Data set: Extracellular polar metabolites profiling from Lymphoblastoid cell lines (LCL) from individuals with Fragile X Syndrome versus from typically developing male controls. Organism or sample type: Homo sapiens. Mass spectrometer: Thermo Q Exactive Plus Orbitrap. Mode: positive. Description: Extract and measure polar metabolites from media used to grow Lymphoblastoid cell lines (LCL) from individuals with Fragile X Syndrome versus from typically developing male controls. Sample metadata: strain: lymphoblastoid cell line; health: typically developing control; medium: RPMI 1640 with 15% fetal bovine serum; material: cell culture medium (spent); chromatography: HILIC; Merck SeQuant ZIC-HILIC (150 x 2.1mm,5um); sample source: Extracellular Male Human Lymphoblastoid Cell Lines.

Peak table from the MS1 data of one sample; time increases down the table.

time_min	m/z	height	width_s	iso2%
6.77	154.134	1.3e5	19	-
6.77	171.145	8.8e4	9	-
6.77	192.138	7.6e4	14	-
6.77	97.055	6.2e4	9	-
6.79	116.030	3.9e5	16	-
6.79	79.042	2.8e5	33	-
6.79	337.178	2.8e5	20	-
6.79	327.158	1.7e5	14	-
6.79	445.164	1.7e5	22	-
6.79	403.425	1.6e5	20	-
6.79	145.133	1.2e5	33	-
6.79	111.020	1.1e5	14	-
6.79	365.105	1.0e5	30	-
6.79	117.960	1.0e5	78	-
6.79	193.133	8.4e4	91	-
6.79	231.133	8.2e4	11	-
6.79	210.196	7.1e4	93	-
6.81	184.181	4.9e5	189	-
6.81	273.108	3.0e5	22	-
6.81	98.060	2.6e5	16	-
6.81	152.082	2.5e5	14	-
6.81	375.045	2.3e5	16	-
6.81	368.166	1.8e5	10	-
6.81	128.143	1.8e5	82	-
6.81	252.048	1.5e5	20	-
6.81	289.048	1.3e5	10	-
6.81	171.138	1.2e5	16	-
6.81	200.184	1.1e5	85	-
6.81	215.139	9.5e4	45	-
6.81	279.093	9.0e4	85	-
6.81	227.048	8.6e4	22	-
6.81	120.102	8.4e4	50	-
6.81	311.030	7.2e4	11	-
6.81	88.095	6.1e4	39	-
6.84	95.049	3.8e5	9	-
6.84	287.053	2.0e5	16	-
6.84	185.103	1.9e5	13	-
6.84	254.043	1.7e5	16	-
6.84	126.091	1.5e5	43	-
6.84	126.128	1.4e5	62	-
6.84	182.092	1.3e5	24	-
6.84	124.112	1.3e5	126	-
6.84	255.041	7.4e4	11	-
6.84	149.082	7.0e4	52	-
6.86	283.132	2.1e5	11	-
6.86	188.107	1.7e5	16	-
6.86	142.086	1.4e5	19	-
6.86	185.128	1.3e5	11	-
6.86	107.049	1.0e5	10	-
6.86	180.074	9.1e4	13	-
6.86	166.097	7.4e4	55	-
6.86	88.112	7.2e4	98	-
6.88	116.111	4.7e5	13	-
6.88	116.032	3.2e5	10	-
6.88	211.105	2.6e5	11	-
6.88	192.074	1.8e5	19	-
6.88	155.118	9.3e4	79	-
6.88	154.097	8.9e4	71	-
6.88	112.089	8.3e4	24	-
6.91	143.081	4.6e5	33	-
6.91	116.061	4.0e5	13	-
6.91	121.065	2.4e5	16	-
6.91	183.078	1.7e5	40	-
6.91	96.068	1.6e5	16	-
6.91	142.123	1.6e5	125	-
6.91	71.063	1.5e5	17	-
6.91	353.063	1.4e5	17	-
6.91	146.154	1.3e5	30	-
6.91	320.053	1.2e5	14	-
6.91	146.092	9.2e4	24	-
6.93	126.103	3.7e5	16	-
6.93	109.076	2.9e5	57	-
6.93	204.063	1.2e5	17	-
6.93	302.159	8.5e4	10	-
6.96	118.065	4.3e5	22	-
6.96	251.054	1.2e5	23	-
6.96	153.041	1.2e5	13	-
6.96	182.073	1.1e5	10	-
6.96	208.096	1.1e5	6	-
6.96	441.055	9.8e4	7	-
6.96	279.027	8.1e4	10	-
6.98	277.089	4.2e5	13	-
6.98	115.964	2.4e5	96	-
6.98	171.090	2.3e5	16	-
6.98	198.017	9.5e4	22	-
6.98	307.064	9.4e4	14	-
6.98	160.984	8.7e4	23	-
6.98	259.037	8.2e4	11	-
6.98	170.098	7.4e4	9	-
6.98	429.100	6.5e4	7	-
7.00	428.275	1.5e5	12	-
7.00	143.118	1.0e5	20	-
7.00	194.044	8.7e4	16	-
7.00	220.133	5.5e4	17	-
7.00	111.067	3.8e4	13	-
7.00	258.109	3.6e4	7	-
7.03	134.081	2.2e5	30	-
7.03	117.068	1.2e5	6	-
7.03	164.092	1.1e5	16	-
7.03	145.133	8.7e4	56	-
7.03	339.264	7.5e4	22	-
7.03	153.138	6.6e4	34	-
7.03	111.020	6.3e4	50	-
7.03	167.093	4.5e4	17	-
7.05	89.108	9.9e4	24	-
7.05	129.139	8.4e4	26	-
7.05	114.105	8.4e4	60	-
7.05	163.098	7.2e4	32	-
7.05	133.134	4.6e4	13	-
7.05	162.907	4.5e4	9	-
7.05	257.128	4.2e4	9	-
7.08	160.108	1.3e5	13	-
7.08	131.086	1.3e5	69	-
7.08	166.134	5.3e4	33	-
7.08	122.060	5.0e4	14	-
7.08	267.038	4.9e4	19	-
7.08	105.111	4.8e4	7	-
7.08	179.154	4.6e4	9	-
7.08	255.133	4.5e4	13	-
7.08	179.093	4.5e4	10	-
7.08	104.037	3.9e4	9	-
7.10	128.954	2.9e5	12	-
7.10	244.097	2.3e5	34	-
7.10	233.063	1.4e5	10	-
7.10	181.008	1.3e5	12	-
7.10	624.171	9.8e4	7	-
7.10	141.983	8.9e4	24	-
7.10	112.051	8.2e4	56	-
7.10	119.086	8.2e4	52	-
7.10	260.073	8.0e4	16	-
7.10	157.994	7.3e4	14	-
7.10	261.121	7.3e4	12	-
7.10	181.014	6.6e4	12	-
7.10	108.081	6.6e4	33	-
7.10	74.099	6.2e4	14	-
7.10	142.097	4.6e4	13	-
7.10	269.211	4.3e4	12	-
7.10	132.981	3.7e4	12	-
7.12	287.080	4.9e5	12	-
7.12	156.138	9.3e4	56	-
7.12	278.016	4.8e4	6	-
7.12	177.051	4.3e4	14	-
7.12	169.170	3.8e4	12	-
7.15	148.042	1.8e5	7	-
7.15	161.092	1.5e5	14	-
7.15	281.030	9.7e4	14	-
7.15	344.133	8.6e4	17	-
7.15	113.112	6.6e4	22	-
7.15	140.070	3.4e4	9	-
7.17	162.102	1.7e5	10	-
7.17	170.096	1.2e5	6	-
7.17	190.050	7.1e4	17	-
7.17	138.091	5.8e4	49	-
7.17	136.048	5.7e4	7	-
7.17	87.056	5.2e4	49	-
7.17	150.128	4.7e4	43	-
7.17	186.008	4.0e4	32	-
7.20	154.086	3.6e5	27	-
7.20	349.051	6.9e4	11	-
7.20	71.050	6.1e4	55	-
7.20	150.091	6.0e4	34	-
7.20	306.191	5.9e4	13	-
7.20	109.101	5.3e4	50	-
7.20	168.138	4.5e4	10	-
7.20	150.055	4.3e4	46	-
7.22	102.092	3.1e5	23	-
7.22	138.055	1.4e5	33	-
7.22	103.039	1.0e5	13	-
7.22	179.126	8.6e4	52	-
7.22	176.953	8.3e4	14	-
7.22	262.128	8.0e4	17	-
7.22	233.149	7.8e4	13	-
7.22	407.075	6.8e4	14	-
7.22	160.152	6.6e4	32	-
7.22	103.087	6.4e4	10	-
7.22	502.315	5.7e4	39	-
7.22	184.133	4.1e4	22	-
7.22	217.154	3.6e4	6	-
7.24	194.084	3.3e5	88	-
7.24	163.109	2.7e5	11	-
7.24	198.087	8.5e4	19	-
7.24	180.113	4.7e4	9	-
7.24	175.097	3.8e4	17	-
7.27	116.107	4.8e5	242	-
7.27	413.083	2.2e5	17	-
7.27	148.043	2.1e5	10	-
7.27	392.192	2.0e5	14	-
7.27	238.071	1.8e5	13	-
7.27	186.076	1.3e5	21	-
7.27	124.897	1.2e5	21	-
7.27	249.108	9.5e4	13	-
7.27	161.165	8.9e4	32	-
7.27	416.182	8.3e4	10	-
7.27	224.112	7.8e4	67	-
7.27	211.144	7.4e4	14	-
7.27	89.071	7.0e4	59	-
7.27	307.026	5.5e4	10	-
7.27	149.971	5.2e4	14	-
7.27	126.074	4.9e4	39	-
7.27	192.138	4.5e4	43	-
